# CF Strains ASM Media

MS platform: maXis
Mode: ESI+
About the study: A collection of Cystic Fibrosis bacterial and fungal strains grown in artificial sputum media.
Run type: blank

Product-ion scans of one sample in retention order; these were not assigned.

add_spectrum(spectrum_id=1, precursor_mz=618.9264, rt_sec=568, ions=[(117.100, 22), (161.115, 20), (178.119, 24), (209.155, 21), (262.184, 21), (264.268, 100), (265.267, 18), (282.336, 28), (300.126, 21), (340.357, 23), (348.154, 18), (351.187, 17), (382.234, 24), (434.368, 22), (444.381, 27), (540.015, 27), (558.951, 24), (586.055, 18), (604.342, 20), (604.602, 37), (615.580, 35), (616.588, 35)])

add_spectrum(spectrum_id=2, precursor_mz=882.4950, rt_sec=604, ions=[(62.945, 16), (104.110, 24), (158.945, 15), (173.022, 16), (198.886, 14), (268.016, 17), (283.024, 15), (288.009, 16), (288.975, 14), (301.029, 15), (302.245, 17), (304.995, 15), (305.981, 100), (306.976, 17), (494.597, 20), (577.526, 17), (602.255, 14), (603.527, 15), (604.529, 15), (757.574, 16), (846.979, 14), (882.482, 43)])

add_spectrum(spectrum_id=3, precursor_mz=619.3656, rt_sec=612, ions=[(95.082, 12), (97.099, 11), (139.965, 13), (176.072, 12), (182.873, 13), (191.958, 12), (264.267, 100), (265.271, 12), (282.277, 13), (300.288, 15), (338.336, 12), (374.036, 11), (393.990, 11), (455.996, 12), (457.513, 11), (463.374, 12), (520.013, 13), (540.003, 25), (558.015, 18), (573.346, 14), (575.388, 11), (619.366, 31)])

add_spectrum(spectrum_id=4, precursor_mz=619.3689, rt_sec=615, ions=[(83.083, 13), (95.088, 16), (135.114, 15), (236.235, 13), (252.268, 32), (264.268, 100), (264.969, 16), (265.241, 12), (282.272, 13), (331.953, 14), (373.967, 13), (380.325, 15), (381.217, 14), (540.013, 37), (558.039, 14), (559.516, 12), (593.383, 17), (599.007, 15), (600.050, 15), (616.593, 34), (617.403, 16), (619.365, 50)])

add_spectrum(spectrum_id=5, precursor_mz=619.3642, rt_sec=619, ions=[(71.891, 22), (103.006, 30), (125.990, 23), (134.996, 21), (139.991, 22), (140.069, 22), (252.266, 43), (264.271, 73), (265.272, 40), (282.278, 21), (290.944, 26), (332.935, 25), (351.962, 23), (393.963, 19), (415.994, 26), (455.997, 23), (495.543, 20), (564.978, 22), (598.648, 25), (615.579, 21), (617.571, 20), (619.365, 100)])

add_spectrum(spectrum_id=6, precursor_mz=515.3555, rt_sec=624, ions=[(115.963, 20), (119.085, 27), (184.897, 23), (248.097, 18), (284.290, 18), (285.817, 21), (309.109, 25), (310.116, 20), (370.263, 18), (375.795, 18), (381.796, 28), (397.363, 18), (408.784, 18), (426.800, 34), (478.297, 24), (482.340, 20), (507.590, 21), (508.543, 29), (508.596, 41), (509.559, 43), (512.524, 18), (515.353, 100)])

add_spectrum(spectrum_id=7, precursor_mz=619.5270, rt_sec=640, ions=[(97.095, 35), (98.055, 32), (156.143, 33), (208.905, 32), (264.267, 100), (264.307, 28), (282.275, 48), (309.276, 36), (362.311, 51), (413.977, 36), (474.323, 27), (477.827, 27), (491.965, 34), (539.994, 31), (559.525, 40), (560.518, 38), (581.444, 32), (594.429, 27), (616.581, 46), (617.424, 46), (617.588, 32), (617.623, 34)])

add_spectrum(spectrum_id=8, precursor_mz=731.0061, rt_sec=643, ions=[(87.045, 13), (99.081, 13), (113.131, 10), (117.090, 22), (145.086, 11), (157.121, 30), (158.960, 12), (178.121, 11), (184.073, 100), (185.070, 11), (196.017, 12), (206.143, 10), (242.276, 11), (244.167, 10), (246.115, 10), (253.192, 10), (264.175, 12), (290.927, 12), (487.324, 9), (619.518, 15), (645.532, 12), (671.593, 9)])

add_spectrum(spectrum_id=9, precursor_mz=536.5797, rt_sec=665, ions=[(134.088, 13), (227.271, 14), (254.284, 26), (264.147, 21), (264.270, 14), (280.308, 14), (281.293, 43), (282.281, 100), (283.282, 35), (285.297, 14), (299.306, 32), (326.337, 14), (351.213, 14), (363.364, 16), (371.154, 13), (393.150, 13), (437.493, 13), (465.824, 14), (492.549, 27), (499.374, 13), (511.831, 18), (533.438, 13)])

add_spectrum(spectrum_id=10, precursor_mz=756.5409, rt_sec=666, ions=[(53.013, 5), (117.091, 5), (146.979, 14), (147.896, 5), (157.121, 4), (184.073, 100), (185.078, 6), (197.112, 5), (285.145, 6), (300.805, 5), (371.246, 5), (411.268, 5), (573.481, 4), (574.480, 8), (619.543, 6), (697.478, 9), (711.376, 5), (711.460, 5), (712.369, 14), (713.383, 5), (753.405, 4), (756.548, 6)])

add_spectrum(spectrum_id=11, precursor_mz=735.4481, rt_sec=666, ions=[(87.045, 10), (103.095, 7), (124.998, 7), (125.025, 8), (169.156, 7), (177.109, 9), (183.892, 10), (184.073, 100), (185.072, 12), (206.090, 6), (253.141, 9), (264.280, 7), (322.264, 8), (362.304, 8), (425.392, 7), (532.961, 9), (619.526, 13), (620.535, 10), (647.419, 7), (671.567, 7), (731.539, 9), (733.481, 10)])

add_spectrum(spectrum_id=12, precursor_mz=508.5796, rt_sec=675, ions=[(85.099, 4), (211.088, 5), (228.235, 9), (254.285, 4), (256.263, 10), (256.307, 4), (258.269, 5), (268.298, 5), (269.254, 4), (270.311, 5), (271.318, 3), (282.275, 7), (284.293, 6), (287.840, 4), (336.386, 4), (390.923, 4), (406.217, 4), (429.008, 4), (457.301, 4), (461.651, 4), (485.936, 3), (508.581, 100)])

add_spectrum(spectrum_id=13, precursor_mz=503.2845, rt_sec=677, ions=[(133.086, 10), (134.023, 8), (140.908, 9), (176.027, 11), (184.889, 13), (247.212, 10), (253.142, 8), (271.055, 12), (273.022, 10), (336.981, 8), (369.235, 9), (383.106, 9), (400.241, 13), (437.199, 11), (457.273, 22), (465.323, 10), (475.281, 10), (475.823, 12), (500.370, 11), (500.530, 9), (501.375, 10), (503.281, 100)])

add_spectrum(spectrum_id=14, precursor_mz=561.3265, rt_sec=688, ions=[(144.080, 16), (183.080, 13), (184.071, 14), (184.888, 12), (204.055, 13), (236.993, 13), (281.286, 12), (282.277, 15), (311.311, 14), (320.287, 12), (327.150, 12), (403.266, 13), (424.380, 14), (445.878, 15), (449.125, 12), (515.315, 42), (558.493, 13), (558.970, 14), (559.383, 49), (559.425, 13), (559.518, 100), (561.322, 79)])

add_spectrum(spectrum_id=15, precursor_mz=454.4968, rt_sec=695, ions=[(67.959, 18), (148.932, 14), (170.183, 15), (184.994, 15), (194.866, 13), (199.219, 16), (200.852, 14), (201.205, 14), (226.246, 16), (228.241, 15), (242.303, 13), (242.845, 13), (254.279, 25), (255.283, 14), (256.262, 17), (282.317, 29), (284.342, 17), (353.271, 17), (452.480, 23), (452.498, 34), (452.518, 36), (454.493, 100)])

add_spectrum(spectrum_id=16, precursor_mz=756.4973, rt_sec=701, ions=[(86.100, 12), (101.064, 12), (174.080, 10), (184.074, 100), (200.118, 12), (206.147, 13), (229.135, 11), (250.136, 12), (288.181, 10), (319.209, 10), (342.940, 11), (371.231, 10), (484.407, 11), (619.977, 12), (621.527, 10), (636.518, 9), (690.125, 11), (697.476, 21), (712.375, 10), (718.223, 10), (753.487, 10), (753.570, 14)])

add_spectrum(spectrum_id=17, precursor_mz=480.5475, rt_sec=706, ions=[(87.043, 7), (109.104, 7), (121.100, 8), (150.122, 5), (190.949, 6), (197.185, 6), (228.234, 11), (229.233, 6), (242.286, 8), (250.042, 7), (254.291, 10), (256.266, 8), (257.302, 6), (282.313, 5), (284.291, 9), (309.036, 6), (317.830, 8), (327.107, 6), (408.416, 9), (420.956, 8), (477.981, 7), (480.547, 100)])

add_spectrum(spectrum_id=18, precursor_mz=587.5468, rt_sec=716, ions=[(104.993, 13), (107.048, 11), (107.965, 11), (136.001, 12), (176.069, 11), (193.045, 14), (221.984, 14), (226.952, 12), (269.303, 13), (270.976, 13), (278.887, 12), (326.920, 10), (341.198, 10), (438.185, 11), (464.989, 13), (484.981, 13), (503.305, 13), (560.377, 11), (584.596, 12), (585.436, 11), (585.556, 12), (587.550, 100)])

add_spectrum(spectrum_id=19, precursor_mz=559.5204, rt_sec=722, ions=[(180.892, 30), (206.902, 23), (216.921, 29), (242.277, 27), (249.220, 25), (283.258, 24), (297.070, 31), (297.187, 24), (306.055, 28), (319.228, 23), (357.057, 31), (379.198, 26), (415.258, 28), (424.197, 32), (450.238, 30), (458.263, 24), (466.521, 25), (556.577, 24), (557.384, 27), (557.436, 36), (557.568, 35), (559.519, 100)])

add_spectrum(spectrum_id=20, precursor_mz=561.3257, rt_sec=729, ions=[(90.976, 14), (254.281, 13), (259.151, 10), (282.269, 11), (284.293, 10), (285.303, 9), (308.218, 12), (310.304, 14), (330.842, 13), (465.159, 11), (492.526, 11), (502.359, 13), (513.343, 14), (515.320, 25), (515.377, 13), (516.329, 10), (516.980, 13), (559.382, 76), (559.460, 16), (559.516, 99), (559.788, 10), (561.329, 100)])

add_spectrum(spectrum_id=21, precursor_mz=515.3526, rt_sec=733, ions=[(173.079, 16), (176.066, 15), (180.106, 11), (216.131, 14), (225.068, 13), (256.263, 31), (257.259, 11), (260.849, 14), (273.264, 16), (274.284, 14), (283.266, 22), (284.269, 14), (319.219, 12), (355.026, 14), (363.784, 25), (406.977, 11), (445.244, 14), (463.749, 11), (470.356, 16), (511.043, 22), (512.498, 14), (515.351, 100)])

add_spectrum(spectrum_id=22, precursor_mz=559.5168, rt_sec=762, ions=[(158.963, 18), (183.074, 17), (199.133, 23), (252.879, 14), (254.284, 15), (268.807, 14), (281.295, 15), (330.856, 17), (341.201, 17), (357.071, 15), (360.309, 19), (365.128, 17), (380.204, 19), (425.031, 18), (500.450, 15), (512.317, 17), (513.378, 14), (515.321, 44), (516.329, 22), (517.379, 16), (557.434, 14), (559.519, 100)])

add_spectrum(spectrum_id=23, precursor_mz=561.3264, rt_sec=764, ions=[(120.987, 12), (135.004, 20), (136.008, 13), (226.961, 12), (242.292, 11), (265.967, 12), (269.026, 11), (282.280, 11), (308.910, 10), (310.317, 12), (325.140, 14), (379.183, 12), (449.184, 13), (470.811, 9), (497.024, 9), (505.069, 10), (515.321, 20), (519.298, 15), (536.852, 14), (559.386, 43), (559.515, 57), (561.322, 100)])

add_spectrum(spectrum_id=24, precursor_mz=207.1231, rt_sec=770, ions=[(80.950, 13), (107.051, 9), (124.089, 15), (124.113, 10), (128.059, 10), (148.066, 17), (150.066, 100), (150.090, 11), (151.068, 12), (160.090, 14)])

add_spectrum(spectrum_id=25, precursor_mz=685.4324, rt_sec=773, ions=[(107.966, 7), (109.097, 9), (154.881, 8), (216.180, 8), (226.944, 7), (252.894, 8), (291.231, 7), (297.137, 9), (350.992, 8), (352.789, 7), (353.245, 8), (356.064, 7), (369.118, 8), (454.514, 8), (495.272, 9), (520.586, 7), (564.173, 7), (619.549, 8), (645.161, 7), (646.965, 7), (683.444, 9), (685.429, 100)])

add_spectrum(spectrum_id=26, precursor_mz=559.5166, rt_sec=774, ions=[(107.977, 17), (158.961, 12), (200.957, 12), (226.942, 10), (296.904, 9), (303.684, 11), (322.039, 11), (364.220, 9), (371.154, 9), (434.973, 11), (457.266, 12), (488.097, 11), (493.231, 11), (512.757, 10), (515.288, 18), (516.343, 13), (530.540, 10), (551.153, 13), (556.582, 19), (557.490, 13), (557.560, 11), (559.517, 100)])

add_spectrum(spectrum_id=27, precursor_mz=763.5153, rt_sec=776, ions=[(86.094, 14), (90.921, 12), (101.071, 73), (102.072, 13), (124.992, 15), (133.084, 13), (164.006, 13), (184.073, 100), (184.127, 11), (185.081, 22), (186.088, 12), (205.121, 12), (346.997, 11), (359.200, 13), (431.811, 12), (603.533, 13), (607.547, 11), (626.646, 11), (731.006, 15), (760.581, 18), (760.646, 12), (761.580, 17)])

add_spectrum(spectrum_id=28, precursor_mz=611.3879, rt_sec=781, ions=[(80.947, 14), (87.042, 17), (90.978, 15), (134.999, 14), (197.194, 16), (203.129, 19), (216.919, 15), (226.954, 11), (233.174, 13), (261.178, 13), (349.030, 17), (407.099, 19), (429.321, 12), (438.189, 11), (522.578, 15), (556.704, 18), (565.554, 24), (608.544, 13), (608.902, 22), (609.342, 100), (609.427, 13), (611.382, 18)])

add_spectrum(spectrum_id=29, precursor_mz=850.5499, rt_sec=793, ions=[(140.066, 15), (184.072, 19), (270.982, 12), (306.984, 13), (353.896, 13), (402.838, 13), (460.818, 14), (473.830, 14), (578.840, 14), (599.505, 28), (600.605, 13), (652.912, 16), (663.612, 13), (721.471, 13), (723.488, 37), (742.754, 16), (782.567, 100), (783.579, 30), (784.626, 16), (785.599, 13), (833.569, 13), (848.529, 18)])

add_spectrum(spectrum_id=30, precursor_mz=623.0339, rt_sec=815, ions=[(84.085, 25), (191.955, 23), (210.912, 23), (276.858, 22), (334.945, 25), (354.955, 23), (358.293, 24), (413.976, 50), (414.892, 23), (415.240, 30), (427.349, 24), (444.691, 23), (455.989, 28), (456.807, 22), (475.991, 42), (477.990, 30), (504.696, 23), (515.977, 23), (540.006, 80), (558.018, 87), (563.990, 26), (623.032, 100)])
